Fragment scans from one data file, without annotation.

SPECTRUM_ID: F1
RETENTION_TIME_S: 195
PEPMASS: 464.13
m/z | Height
---: | ---:
52.58 | 6880
69.98 | 5747
97.75 | 5693
124.13 | 6636
124.54 | 6328
177.73 | 5854
220.05 | 10000
274.25 | 6255

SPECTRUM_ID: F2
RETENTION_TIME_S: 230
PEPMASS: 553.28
m/z | Height
---: | ---:
57.45 | 6138
62.89 | 6094
66.58 | 5239
75.72 | 5400
117.18 | 6030
149.65 | 5723
220.06 | 10000
230.37 | 5962
234.55 | 5854
409.26 | 7666

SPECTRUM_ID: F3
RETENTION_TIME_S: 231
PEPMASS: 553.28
m/z | Height
---: | ---:
56.63 | 2224
86.80 | 2837
170.31 | 2605
201.87 | 2607
215.00 | 10000
215.03 | 9126
304.26 | 5010
553.27 | 5205

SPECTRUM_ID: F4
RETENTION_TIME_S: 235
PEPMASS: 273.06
m/z | Height
---: | ---:
71.66 | 7441
82.56 | 8364
112.57 | 8252
127.46 | 8501
165.10 | 9453
168.63 | 8462
212.08 | 8403
221.93 | 10000

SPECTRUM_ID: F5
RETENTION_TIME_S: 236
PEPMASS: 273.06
m/z | Height
---: | ---:
56.77 | 6743
57.85 | 6328
60.04 | 7651
68.87 | 7012
71.84 | 6597
87.24 | 6880
89.69 | 7061
115.12 | 7026
161.42 | 6992
220.04 | 10000
223.56 | 9194
238.93 | 7378

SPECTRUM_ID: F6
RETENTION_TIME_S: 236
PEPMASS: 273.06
m/z | Height
---: | ---:
58.40 | 5962
68.69 | 5801
85.43 | 5215
86.08 | 5649
124.45 | 5386
140.62 | 6357
154.54 | 5186
220.05 | 10000

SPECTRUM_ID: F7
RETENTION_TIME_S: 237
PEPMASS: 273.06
m/z | Height
---: | ---:
52.10 | 5918
66.39 | 5962
89.89 | 6133
94.28 | 5957
114.92 | 5664
153.99 | 6035
158.74 | 7124
178.85 | 5825
217.71 | 8618
217.74 | 10000
255.74 | 5591

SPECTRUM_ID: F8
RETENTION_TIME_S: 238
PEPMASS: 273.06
m/z | Height
---: | ---:
50.94 | 7925
53.14 | 6147
80.06 | 8423
103.42 | 7778
105.06 | 6382
107.07 | 7241
118.30 | 7427
154.43 | 6753
155.08 | 6719
220.06 | 10000

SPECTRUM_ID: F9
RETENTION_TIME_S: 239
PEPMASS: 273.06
m/z | Height
---: | ---:
67.90 | 7012
75.81 | 5811
98.78 | 7280
151.68 | 6113
162.15 | 7012
180.75 | 6182
188.13 | 6211
220.06 | 10000

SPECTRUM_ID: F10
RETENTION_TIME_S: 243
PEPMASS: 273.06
m/z | Height
---: | ---:
52.42 | 5801
76.62 | 4456
80.80 | 3967
85.83 | 4204
110.71 | 4946
114.48 | 4521
164.50 | 4888
208.37 | 4451
209.69 | 4797
217.72 | 10000

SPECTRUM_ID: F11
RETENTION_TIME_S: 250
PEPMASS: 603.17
m/z | Height
---: | ---:
55.13 | 1727
64.19 | 1696
95.74 | 1781
109.10 | 2185
178.36 | 1873
200.72 | 1807
203.13 | 1836
361.10 | 1919
367.04 | 10000
382.06 | 3403
405.38 | 1942

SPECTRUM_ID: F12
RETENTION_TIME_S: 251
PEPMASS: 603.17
m/z | Height
---: | ---:
52.15 | 880
59.76 | 735
67.20 | 905
170.34 | 914
220.08 | 1177
338.50 | 838
382.07 | 1562
395.96 | 1178
397.09 | 3965
411.07 | 10000
440.11 | 1131
467.52 | 924

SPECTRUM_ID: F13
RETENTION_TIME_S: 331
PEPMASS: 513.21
m/z | Height
---: | ---:
72.25 | 5166
135.19 | 4812
220.05 | 10000

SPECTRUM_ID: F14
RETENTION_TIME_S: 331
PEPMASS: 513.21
m/z | Height
---: | ---:
54.19 | 546
64.17 | 501
146.41 | 562
215.19 | 605
215.21 | 3911
304.25 | 658
513.21 | 10000

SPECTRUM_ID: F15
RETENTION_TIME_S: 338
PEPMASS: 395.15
m/z | Height
---: | ---:
53.48 | 4871
57.67 | 5073
68.25 | 4719
75.38 | 4312
83.34 | 5439
100.52 | 5044
102.26 | 5039
220.06 | 10000

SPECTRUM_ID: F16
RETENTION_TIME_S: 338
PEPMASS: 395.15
m/z | Height
---: | ---:
50.20 | 4612
52.54 | 4744
64.24 | 5034
75.59 | 4871
80.95 | 6196
111.41 | 5024
132.17 | 6074
220.05 | 10000
223.95 | 4805
303.82 | 4846

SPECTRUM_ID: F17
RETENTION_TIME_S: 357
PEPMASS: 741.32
m/z | Height
---: | ---:
64.68 | 2233
83.16 | 2312
86.02 | 2172
87.90 | 2246
117.07 | 4968
137.06 | 4363
145.06 | 10000
150.86 | 2749
199.07 | 4231
220.05 | 3340
479.14 | 2732
493.71 | 2410

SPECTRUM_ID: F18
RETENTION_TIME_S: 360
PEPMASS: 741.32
m/z | Height
---: | ---:
54.20 | 7974
103.05 | 6113
103.99 | 6572
129.27 | 6743
220.05 | 10000
269.01 | 6978
292.87 | 7354
321.48 | 7192
591.40 | 6035
592.46 | 6753
638.98 | 7627
660.45 | 6616
